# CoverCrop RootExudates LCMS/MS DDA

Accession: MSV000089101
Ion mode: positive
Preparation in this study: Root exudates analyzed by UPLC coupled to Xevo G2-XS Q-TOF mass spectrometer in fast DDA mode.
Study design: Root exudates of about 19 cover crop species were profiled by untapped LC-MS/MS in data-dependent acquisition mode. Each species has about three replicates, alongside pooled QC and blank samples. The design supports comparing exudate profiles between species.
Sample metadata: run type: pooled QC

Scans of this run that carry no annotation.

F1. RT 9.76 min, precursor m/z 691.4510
(87.0444, 99), (89.0600, 326),
(121.0643, 67), (131.0725, 97),
(133.0863, 1000), (147.0805, 48),
(165.0927, 80), (175.0981, 60),
(177.1127, 319), (191.1077, 56),
(209.1164, 50), (211.1351, 41),
(221.1385, 42), (233.1903, 263),
(259.2037, 58), (277.2171, 801),
(278.2202, 80), (321.2450, 127)

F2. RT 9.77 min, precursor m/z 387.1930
(145.0168, 154), (152.0581, 135),
(161.0643, 128), (174.0712, 151),
(174.0793, 153), (189.0432, 277),
(218.1045, 131), (233.0732, 788),
(262.1332, 210), (271.1283, 199),
(277.0970, 327), (285.1545, 152),
(299.1715, 134), (321.1207, 178),
(365.2079, 1000), (365.7110, 372),
(365.7267, 191), (366.2085, 230)

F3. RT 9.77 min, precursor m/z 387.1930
(160.0562, 112), (161.0693, 115),
(182.0890, 147), (189.0388, 123),
(189.0543, 142), (233.0732, 714),
(239.1566, 293), (240.1121, 176),
(249.1126, 144), (255.1557, 144),
(259.0895, 117), (262.1147, 156),
(270.1335, 183), (271.1326, 220),
(277.0936, 160), (347.1454, 158),
(365.2077, 1000), (365.7145, 197)

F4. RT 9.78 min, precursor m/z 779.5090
(89.0593, 193), (89.0645, 154),
(131.0693, 178), (133.0862, 1000),
(167.1096, 68), (175.0979, 145),
(177.1135, 433), (191.1102, 70),
(211.1337, 137), (219.1298, 105),
(221.1396, 132), (233.1898, 145),
(255.1610, 69), (275.2379, 69),
(277.2177, 644), (278.2221, 85),
(321.2404, 117), (321.2548, 72)

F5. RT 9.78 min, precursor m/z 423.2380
(57.0705, 37), (89.0639, 60),
(133.0853, 40), (173.0764, 31),
(267.1265, 50), (271.0873, 42),
(327.1487, 167), (383.2025, 1000),
(407.2078, 86)

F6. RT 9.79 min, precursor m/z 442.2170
(80.0611, 415), (87.0489, 313),
(91.0572, 305), (99.1252, 647),
(111.1220, 371), (121.0641, 270),
(124.0854, 398), (133.0896, 1000),
(141.0954, 378), (147.0797, 378),
(149.0227, 305), (245.1522, 349),
(261.2471, 356), (269.0428, 276),
(401.1855, 342), (401.2024, 320),
(412.2441, 523), (425.2751, 320)

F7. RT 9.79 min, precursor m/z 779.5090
(87.0436, 114), (89.0595, 250),
(89.0658, 117), (131.0695, 142),
(131.0753, 85), (133.0860, 1000),
(165.0944, 120), (175.0977, 223),
(177.1136, 623), (221.1395, 103),
(221.1493, 84), (233.1978, 90),
(259.2051, 148), (275.2113, 79),
(277.2162, 822), (309.1912, 92),
(321.2425, 152), (779.5177, 244)

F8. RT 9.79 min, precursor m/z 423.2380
(89.0598, 70), (112.1151, 34),
(122.0688, 31), (166.0839, 37),
(267.1187, 41), (281.1446, 36),
(327.1294, 45), (327.1486, 52),
(383.2057, 1000), (407.1976, 55),
(407.2131, 33)

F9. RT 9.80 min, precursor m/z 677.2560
(281.1065, 658), (299.1023, 308),
(367.1375, 671), (385.1521, 286),
(453.1808, 905), (539.1957, 254),
(539.2203, 592), (582.2292, 576),
(582.7279, 351), (591.2326, 648),
(625.2523, 1000), (625.7424, 322),
(625.7607, 347), (626.2474, 433),
(634.2495, 415), (634.7381, 331),
(634.7656, 458), (635.2532, 274)

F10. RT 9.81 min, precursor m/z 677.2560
(281.1066, 864), (299.1102, 464),
(367.1423, 530), (368.1386, 233),
(385.1405, 267), (385.1546, 179),
(453.1785, 519), (471.1817, 332),
(539.2123, 679), (582.2315, 964),
(582.7401, 253), (591.2189, 199),
(591.2402, 379), (591.7454, 443),
(625.2440, 1000), (626.2415, 239),
(634.2431, 257), (634.7405, 348)

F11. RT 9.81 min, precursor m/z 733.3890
(111.0552, 478), (291.7017, 1000),
(330.0383, 391), (349.1960, 391),
(363.2523, 928), (388.1264, 362),
(467.2144, 406), (536.6122, 551),
(549.3474, 638), (563.1583, 478),
(570.2747, 493), (589.2504, 623),
(611.7375, 464), (672.3975, 391),
(673.0339, 449), (715.3465, 449),
(716.5266, 609), (729.2220, 536)

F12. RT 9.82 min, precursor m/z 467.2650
(117.9795, 359), (121.0645, 772),
(133.0848, 491), (147.0831, 284),
(167.1047, 296), (188.0985, 273),
(204.1059, 281), (311.1487, 390),
(332.1999, 312), (348.0372, 273),
(363.1833, 429), (390.3443, 336),
(407.2132, 733), (426.2318, 304),
(427.2051, 289), (437.2566, 304),
(451.2415, 359), (467.2589, 1000)

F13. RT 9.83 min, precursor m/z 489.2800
(95.0908, 279), (133.0886, 218),
(147.0805, 363), (183.1853, 357),
(233.1851, 235), (304.2888, 224),
(305.1168, 218), (308.1716, 229),
(366.1496, 835), (366.1685, 238),
(367.1525, 358), (367.1680, 363),
(407.2020, 352), (415.2780, 262),
(427.3936, 357), (448.2671, 302),
(449.2909, 279), (489.2848, 1000)

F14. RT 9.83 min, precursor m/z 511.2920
(144.0764, 495), (144.1200, 417),
(210.0990, 330), (221.1375, 350),
(313.1713, 369), (326.1318, 320),
(347.1607, 670), (371.1634, 437),
(373.6654, 369), (379.2010, 583),
(389.1040, 359), (397.2227, 1000),
(407.2075, 476), (412.1889, 476),
(420.3272, 709), (438.2936, 583),
(478.2864, 686), (479.2693, 709)

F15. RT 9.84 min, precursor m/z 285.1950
(81.0705, 654), (91.0578, 448),
(95.0900, 440), (109.1042, 343),
(111.1184, 351), (115.9710, 485),
(123.1198, 731), (133.0652, 343),
(167.0948, 299), (203.1470, 388),
(211.1253, 530), (215.1386, 313),
(215.1597, 351), (228.1427, 306),
(230.1572, 373), (241.1415, 463),
(255.2045, 1000), (267.1872, 308)

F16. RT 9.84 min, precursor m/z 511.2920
(70.0346, 460), (126.0613, 621),
(164.9976, 333), (233.2019, 988),
(269.1869, 379), (284.9995, 506),
(285.2060, 356), (341.2095, 540),
(345.2314, 575), (366.1712, 758),
(371.1596, 540), (384.1421, 575),
(402.2589, 850), (416.2518, 575),
(452.2625, 1000), (470.1621, 379),
(470.2564, 356), (484.5088, 609)

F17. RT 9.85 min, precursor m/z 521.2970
(215.0898, 1000), (297.0699, 100),
(409.1971, 174)

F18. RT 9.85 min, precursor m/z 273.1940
(67.0601, 546), (69.0694, 512),
(97.1007, 814), (129.0784, 419),
(150.1279, 384), (163.1042, 744),
(190.1268, 419), (201.0930, 302),
(201.1719, 1000), (205.0853, 430),
(217.1433, 430), (231.1165, 535),
(243.1251, 326), (245.1248, 349),
(246.1273, 558), (246.1424, 477),
(258.1387, 326), (259.1355, 952)

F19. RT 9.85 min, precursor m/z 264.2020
(81.0701, 304), (93.0699, 233),
(95.0233, 258), (98.0611, 223),
(138.0522, 339), (149.0215, 991),
(160.0339, 354), (204.0856, 344),
(207.0284, 492), (207.0381, 1000),
(221.1200, 516), (223.9854, 218),
(235.1379, 192), (236.1456, 225),
(247.1279, 233), (248.0764, 197),
(249.0606, 379), (264.2046, 488)

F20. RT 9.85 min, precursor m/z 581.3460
(105.0394, 116), (131.1115, 103),
(181.0497, 101), (207.0602, 93),
(207.0745, 116), (241.1347, 90),
(275.0966, 561), (283.2376, 178),
(334.2231, 116), (341.2640, 132),
(348.3095, 181), (402.7476, 189),
(483.3103, 93), (495.2199, 209),
(541.0154, 93), (541.3104, 98),
(564.3219, 108), (581.3413, 1000)

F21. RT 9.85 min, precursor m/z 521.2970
(215.0891, 1000), (216.0858, 31),
(297.0610, 45), (297.0729, 86),
(297.0874, 53), (409.1875, 86),
(409.2031, 114)

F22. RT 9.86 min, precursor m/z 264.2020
(81.0715, 253), (121.0288, 236),
(123.1125, 236), (124.1260, 225),
(166.1093, 368), (182.1527, 1000),
(182.8992, 297), (191.0043, 247),
(204.1525, 220), (207.0297, 830),
(221.1185, 440), (221.1320, 291),
(223.9765, 236), (235.1392, 271),
(235.1499, 262), (236.1364, 258),
(249.0582, 249), (249.0765, 341)

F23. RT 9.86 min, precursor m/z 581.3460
(98.9829, 291), (99.0845, 302),
(166.0798, 430), (183.1767, 407),
(190.1183, 314), (275.0880, 955),
(275.0991, 763), (285.2375, 384),
(304.9632, 302), (409.2478, 291),
(459.1606, 372), (522.2219, 291),
(535.3574, 395), (541.0375, 698),
(563.3693, 1000), (564.3286, 337),
(572.8055, 291), (573.3632, 325)

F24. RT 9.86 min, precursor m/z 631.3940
(133.0878, 81), (169.0326, 104),
(274.8831, 33), (275.0916, 59),
(301.1027, 45), (406.9754, 35),
(407.1692, 1000), (408.1646, 63),
(455.2512, 43), (491.3364, 71),
(519.2908, 93), (589.3068, 77)

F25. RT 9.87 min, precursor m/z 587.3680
(124.9983, 51), (133.0828, 64),
(133.0893, 58), (160.9158, 103),
(169.0273, 301), (177.1175, 68),
(232.7372, 51), (275.1000, 105),
(301.1220, 86), (342.2082, 60),
(345.1398, 87), (363.1415, 1000),
(369.1629, 54), (417.2545, 75),
(456.1291, 68), (475.2686, 119),
(552.2783, 97), (565.3482, 52)

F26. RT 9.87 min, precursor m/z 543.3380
(169.0432, 535), (201.1629, 467),
(218.1755, 376), (219.1208, 421),
(220.1728, 410), (253.1102, 592),
(267.2568, 364), (272.2414, 319),
(289.1871, 398), (293.1407, 831),
(319.1130, 1000), (319.1371, 569),
(368.2003, 376), (374.1645, 421),
(385.2661, 342), (419.2228, 330),
(419.2866, 319), (461.2319, 330)

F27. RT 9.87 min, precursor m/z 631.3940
(125.0049, 49), (169.0251, 180),
(175.1077, 91), (195.0404, 35),
(205.1525, 35), (213.0602, 50),
(239.1370, 38), (257.0783, 92),
(275.0901, 41), (363.1324, 40),
(363.1440, 38), (369.8678, 43),
(391.1377, 38), (407.1676, 1000),
(408.1741, 103), (491.3281, 48),
(491.3716, 34), (519.2762, 54)

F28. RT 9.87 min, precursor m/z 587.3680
(133.0885, 70), (165.1455, 57),
(169.0202, 85), (169.0258, 207),
(195.0491, 92), (209.1619, 80),
(219.1259, 60), (231.0650, 80),
(257.0865, 75), (263.1675, 71),
(275.0907, 85), (301.1041, 89),
(331.1963, 69), (363.1415, 1000),
(363.1563, 225), (364.1430, 96),
(445.3275, 80), (527.4811, 65)

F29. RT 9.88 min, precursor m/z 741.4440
(435.2195, 107), (436.2194, 11),
(436.2378, 12), (629.3320, 7),
(741.4524, 1000)

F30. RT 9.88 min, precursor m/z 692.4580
(124.0859, 48), (188.0992, 43),
(229.1189, 44), (278.2245, 49),
(301.1155, 60), (345.1250, 55),
(345.1362, 46), (381.2265, 52),
(451.1954, 1000), (452.1916, 116),
(452.2123, 60), (563.3182, 779),
(564.3197, 150), (602.3403, 52),
(675.4471, 267), (676.4384, 79),
(676.4617, 72), (692.4666, 203)

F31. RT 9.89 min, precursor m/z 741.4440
(435.2212, 127), (436.2209, 16),
(741.4516, 1000)

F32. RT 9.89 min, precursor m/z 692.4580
(213.0600, 192), (257.0771, 186),
(301.0992, 112), (347.9850, 106),
(363.1426, 331), (451.1941, 1000),
(452.1858, 109), (452.2061, 321),
(488.2760, 142), (563.3082, 511),
(563.3331, 849), (564.2998, 108),
(564.3305, 542), (565.3408, 106),
(647.3680, 160), (675.4366, 520),
(676.4537, 469), (692.4611, 830)

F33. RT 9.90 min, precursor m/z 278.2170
(173.0527, 50), (201.0466, 1000)

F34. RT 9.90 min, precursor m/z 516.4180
(498.4293, 1000), (499.4364, 265)

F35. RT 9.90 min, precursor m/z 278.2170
(95.0508, 42), (201.0473, 1000)

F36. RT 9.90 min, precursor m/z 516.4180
(498.4301, 1000), (499.4340, 250)

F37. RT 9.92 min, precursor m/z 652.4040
(123.0891, 36), (175.0659, 41),
(184.0756, 1000), (218.9382, 41),
(271.2032, 41), (302.0843, 48),
(382.2161, 38), (456.1296, 36),
(469.0765, 46), (474.2680, 64),
(511.3318, 53), (513.2955, 48),
(569.1204, 68), (608.3486, 66),
(612.1253, 48), (613.2845, 41),
(636.5425, 50), (652.4021, 345)

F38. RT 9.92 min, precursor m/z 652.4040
(177.1205, 107), (184.0744, 1000),
(185.0870, 59), (259.1603, 65),
(372.1651, 53), (381.2726, 63),
(388.1443, 44), (421.0166, 78),
(478.7796, 89), (533.3723, 48),
(536.2038, 46), (541.2646, 48),
(577.2642, 82), (597.3972, 53),
(612.2277, 46), (623.3135, 46),
(636.4300, 57), (644.8560, 46)

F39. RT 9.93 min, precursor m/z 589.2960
(85.0545, 550), (105.0729, 800),
(144.0782, 800), (149.0113, 1000),
(188.1064, 550), (225.1393, 550),
(311.1532, 700), (323.1494, 467),
(341.2440, 734), (362.2156, 533),
(416.2684, 550), (433.2330, 617),
(466.1480, 500), (473.3533, 600)

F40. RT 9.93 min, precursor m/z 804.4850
(89.0609, 93), (105.0686, 118),
(133.0813, 165), (133.0887, 380),
(133.1064, 226), (147.0767, 70),
(177.1148, 121), (221.1415, 90),
(225.1283, 250), (265.1668, 71),
(489.3109, 74), (545.8156, 123),
(629.3006, 88), (690.3755, 118),
(787.4590, 331), (787.4838, 101),
(795.8381, 102), (804.4899, 1000)

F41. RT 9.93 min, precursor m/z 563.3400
(112.1194, 731), (133.0977, 463),
(210.1134, 463), (246.1113, 538),
(255.1747, 448), (332.0381, 567),
(339.1614, 1000), (360.2108, 538),
(374.1897, 806), (416.2674, 851),
(421.1641, 597), (505.3136, 627),
(522.2853, 672), (523.2757, 901),
(545.2630, 896), (545.3432, 970),
(546.2940, 851), (546.4844, 433)

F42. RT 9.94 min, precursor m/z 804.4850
(89.0611, 92), (105.0712, 138),
(129.0728, 73), (133.0876, 323),
(133.0998, 127), (177.1075, 125),
(178.1159, 77), (225.1195, 78),
(225.1347, 130), (255.1637, 107),
(327.1824, 82), (373.2109, 155),
(374.2158, 82), (683.4064, 82),
(699.4509, 115), (787.4620, 347),
(788.4420, 117), (804.4895, 1000)

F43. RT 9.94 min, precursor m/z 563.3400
(59.0510, 603), (64.9782, 485),
(177.0936, 412), (201.1872, 853),
(232.2104, 441), (236.1364, 397),
(236.1688, 456), (268.1641, 765),
(341.1416, 750), (392.2966, 514),
(404.7094, 397), (405.1812, 544),
(441.8153, 691), (447.2305, 1000),
(463.2380, 529), (483.2669, 397),
(518.7625, 426), (555.2893, 426)

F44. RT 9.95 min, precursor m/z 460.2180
(95.0276, 525), (140.9132, 385),
(166.1328, 461), (195.1026, 615),
(199.0997, 397), (207.0735, 474),
(220.1507, 423), (313.2277, 692),
(333.1422, 692), (334.1471, 385),
(337.1350, 1000), (343.1225, 654),
(358.6606, 1000), (362.1454, 603),
(362.2503, 500), (397.9679, 525),
(418.2818, 436), (443.2908, 759)

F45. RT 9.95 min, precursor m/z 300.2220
(71.0882, 147), (90.0590, 1000),
(95.0870, 247), (96.0957, 164),
(119.0837, 150), (122.1054, 94),
(143.0868, 644), (157.1086, 199),
(175.1199, 102), (181.1071, 72),
(189.9899, 158), (196.0495, 78),
(202.1366, 325), (226.0734, 126),
(238.1769, 110), (240.1856, 129),
(241.1069, 178), (260.1977, 94)

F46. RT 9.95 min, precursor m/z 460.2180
(123.1180, 424), (157.1332, 591),
(230.1831, 500), (273.1257, 440),
(275.2033, 591), (278.2485, 833),
(285.1091, 773), (313.2283, 981),
(313.2419, 606), (331.1801, 470),
(333.1373, 909), (358.1678, 470),
(365.3289, 470), (396.2946, 1000),
(401.1518, 530), (408.2033, 667),
(419.2364, 703), (419.3167, 606)

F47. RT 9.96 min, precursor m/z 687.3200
(339.1588, 318), (340.1649, 31),
(371.1659, 1000), (372.1681, 105),
(523.0278, 34)

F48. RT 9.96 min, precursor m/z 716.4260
(89.0654, 452), (105.0708, 831),
(131.0847, 295), (133.0813, 867),
(133.0941, 1000), (177.1164, 784),
(221.1398, 337), (225.1276, 429),
(225.1365, 264), (226.1325, 260),
(269.1542, 442), (313.1760, 280),
(373.2141, 615), (489.2951, 263),
(595.3404, 899), (596.3413, 240),
(699.4104, 813), (699.4288, 287)

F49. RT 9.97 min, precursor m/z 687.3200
(166.0906, 33), (339.1579, 184),
(371.1634, 1000), (372.1661, 97)

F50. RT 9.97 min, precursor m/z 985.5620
(302.0739, 7), (392.6686, 11),
(455.2587, 6), (484.8974, 21),
(505.3520, 5), (526.7880, 6),
(601.0542, 6), (687.3149, 6),
(695.3857, 7), (776.7781, 6),
(777.9092, 8), (889.5487, 15),
(903.9927, 6), (920.4846, 5),
(946.3777, 6), (985.5513, 1000)

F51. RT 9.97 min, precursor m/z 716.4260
(105.0698, 391), (133.0848, 957),
(177.1151, 402), (219.0536, 156),
(223.1175, 227), (225.1358, 162),
(265.1680, 204), (269.1526, 498),
(314.1963, 184), (373.2077, 239),
(545.2872, 158), (595.3517, 1000),
(596.3400, 271), (596.3583, 244),
(677.3362, 189), (699.3969, 273),
(699.4208, 208), (700.4274, 344)

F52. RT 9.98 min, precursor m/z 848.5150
(105.0677, 33), (105.0760, 60),
(133.0875, 179), (177.1128, 107),
(177.1260, 34), (225.1283, 94),
(251.1534, 42), (309.1939, 33),
(313.1818, 34), (373.2087, 38),
(373.2235, 50), (727.4117, 55),
(727.4344, 87), (831.4901, 390),
(831.5192, 73), (832.4874, 155),
(832.5266, 47), (848.5172, 1000)

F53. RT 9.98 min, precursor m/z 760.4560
(133.0867, 473), (147.0837, 89),
(177.1091, 184), (177.1194, 138),
(225.1267, 109), (251.1431, 120),
(265.1624, 116), (269.1532, 102),
(373.2144, 292), (639.3730, 327),
(640.3820, 126), (719.3361, 1000),
(720.3461, 290), (743.4288, 186),
(743.4502, 251), (744.4222, 93),
(744.4492, 101), (760.4671, 469)

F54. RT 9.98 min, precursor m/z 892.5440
(87.0517, 20), (89.0636, 18),
(105.0701, 41), (133.0838, 93),
(133.0943, 16), (177.1111, 67),
(225.1274, 40), (373.2121, 46),
(373.2397, 16), (374.2143, 16),
(417.2485, 21), (681.3967, 17),
(731.2766, 30), (731.3054, 21),
(772.4498, 23), (875.5221, 203),
(876.5287, 115), (892.5427, 1000)

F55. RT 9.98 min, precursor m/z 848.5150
(105.0710, 44), (131.0764, 38),
(133.0856, 173), (133.0950, 28),
(177.1102, 99), (221.1411, 35),
(225.1270, 64), (265.1630, 35),
(309.1926, 36), (329.1945, 49),
(373.2198, 86), (373.2363, 27),
(727.4188, 50), (727.4445, 28),
(831.4888, 308), (832.4894, 183),
(832.5327, 42), (848.5175, 1000)

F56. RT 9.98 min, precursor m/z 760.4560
(105.0681, 151), (133.0848, 312),
(133.0923, 131), (177.1119, 337),
(221.1408, 88), (265.1630, 89),
(364.2026, 78), (373.2194, 186),
(417.2484, 83), (639.3807, 261),
(719.3386, 1000), (719.3633, 220),
(720.3439, 583), (743.4244, 114),
(743.4506, 99), (744.4301, 108),
(744.4622, 75), (760.4662, 423)

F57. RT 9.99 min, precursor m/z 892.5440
(105.0701, 38), (133.0852, 107),
(133.0924, 53), (177.1122, 71),
(177.1188, 23), (221.1344, 21),
(225.1309, 41), (265.1678, 27),
(309.1960, 20), (373.2178, 81),
(397.2407, 20), (720.2877, 29),
(731.2794, 73), (771.4788, 23),
(875.5145, 209), (876.5055, 50),
(876.5353, 81), (892.5419, 1000)

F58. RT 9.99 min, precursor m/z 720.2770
(281.1029, 383), (299.1176, 239),
(367.1396, 1000), (371.1607, 531),
(372.1678, 464), (453.1784, 637),
(591.2283, 417), (591.7310, 329),
(625.2482, 893), (625.7375, 360),
(625.7579, 437), (634.2504, 782),
(634.7502, 632), (643.2680, 238),
(668.2644, 811), (668.7610, 608),
(677.2698, 685), (677.7788, 388)

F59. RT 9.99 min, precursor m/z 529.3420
(138.0707, 35), (206.0465, 1000),
(210.0931, 42), (324.3273, 696),
(325.3286, 107), (365.1470, 612),
(366.1486, 93), (391.3665, 372),
(392.3677, 58), (406.1591, 32),
(406.1728, 90), (407.1757, 62)

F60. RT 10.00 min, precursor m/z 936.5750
(89.0608, 17), (105.0726, 12),
(133.0813, 14), (133.0887, 46),
(177.1120, 46), (177.1324, 10),
(219.1190, 8), (221.1379, 12),
(225.1250, 20), (265.1706, 16),
(353.2158, 12), (373.2171, 33),
(373.2341, 15), (815.4752, 18),
(919.5462, 181), (920.5418, 98),
(920.5692, 41), (936.5706, 1000)

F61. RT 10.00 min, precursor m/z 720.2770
(281.1024, 702), (299.1079, 234),
(367.1415, 807), (371.1656, 477),
(372.1657, 336), (453.1700, 439),
(539.2123, 518), (591.2204, 259),
(625.2465, 1000), (625.7473, 300),
(626.2568, 360), (634.2499, 506),
(634.7547, 419), (635.2444, 251),
(668.2522, 311), (668.7633, 426),
(677.2660, 774), (677.7722, 546)

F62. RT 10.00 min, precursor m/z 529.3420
(110.0351, 45), (138.0700, 125),
(206.0459, 986), (210.0938, 36),
(324.3289, 702), (325.3315, 161),
(365.1460, 1000), (366.1529, 226),
(369.3845, 36), (383.1552, 39),
(383.1669, 64), (391.3706, 485),
(392.3723, 79), (406.1690, 175),
(406.1833, 124), (407.1739, 48),
(466.2299, 31)

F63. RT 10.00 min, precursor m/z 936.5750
(89.0630, 13), (105.0772, 11),
(133.0857, 47), (175.0967, 12),
(177.1131, 33), (221.1405, 13),
(221.1530, 15), (225.1280, 17),
(265.1664, 33), (329.1871, 13),
(373.2105, 36), (759.6519, 11),
(815.4475, 11), (815.4758, 28),
(816.4813, 12), (919.5428, 174),
(920.5403, 73), (936.5687, 1000)

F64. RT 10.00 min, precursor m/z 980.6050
(89.0601, 16), (105.0696, 16),
(131.0739, 6), (133.0860, 46),
(177.1166, 44), (247.1627, 8),
(265.1761, 14), (315.1786, 8),
(373.2199, 19), (375.2312, 9),
(375.2421, 7), (441.2735, 8),
(485.2955, 9), (597.4216, 7),
(678.6654, 6), (963.5761, 102),
(964.5723, 49), (980.5957, 1000)

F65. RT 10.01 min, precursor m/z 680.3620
(680.3028, 7), (680.3731, 1000),
(680.4476, 11), (680.4689, 8)

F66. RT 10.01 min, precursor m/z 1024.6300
(105.0703, 19), (131.0715, 9),
(133.0903, 24), (147.0861, 15),
(177.1128, 24), (225.1248, 11),
(229.1402, 10), (253.1190, 10),
(265.1636, 12), (399.2350, 9),
(456.8063, 12), (593.7033, 11),
(758.6221, 11), (854.4161, 11),
(1007.5901, 116), (1008.5762, 27),
(1008.6146, 50), (1024.6230, 1000)

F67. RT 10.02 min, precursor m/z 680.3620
(105.0706, 1000)

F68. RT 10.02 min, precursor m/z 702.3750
(133.0843, 301), (133.0919, 408),
(227.1945, 365), (227.2043, 1000),
(227.2118, 359), (228.2038, 312)

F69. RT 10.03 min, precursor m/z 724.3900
(690.3599, 6), (724.3985, 1000)

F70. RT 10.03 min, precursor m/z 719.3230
(105.0712, 84), (133.0867, 102),
(177.1154, 127), (314.1861, 32),
(319.7159, 31), (371.1626, 1000),
(371.1865, 102), (372.1669, 34),
(511.2498, 46), (556.2822, 71),
(557.2313, 31), (561.3333, 53),
(578.8063, 42), (634.2615, 36),
(637.3919, 49), (679.3959, 79),
(697.3394, 64), (702.4694, 32)

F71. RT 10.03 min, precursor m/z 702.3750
(133.0844, 148), (227.2022, 1000),
(371.1651, 179)

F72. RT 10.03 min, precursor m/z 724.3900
(607.9919, 5), (724.3999, 1000)

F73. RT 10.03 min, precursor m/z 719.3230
(105.0665, 92), (133.0837, 71),
(171.0365, 51), (177.1130, 87),
(221.1432, 59), (249.1361, 59),
(273.2505, 64), (314.1855, 69),
(371.1619, 1000), (371.1757, 644),
(371.2203, 62), (372.1627, 147),
(507.3798, 52), (578.4594, 51),
(611.3547, 60), (645.4186, 73),
(649.3063, 62), (663.1558, 52)

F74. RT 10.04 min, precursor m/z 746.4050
(89.0604, 12), (133.0873, 33),
(177.1152, 28), (227.2025, 275),
(228.1956, 12), (228.2052, 21),
(228.2173, 17), (271.2217, 9),
(272.2379, 9), (530.2832, 16),
(665.3465, 10), (669.0540, 10),
(677.0970, 17), (690.0325, 9),
(705.3646, 13), (729.5286, 12),
(746.4142, 1000)
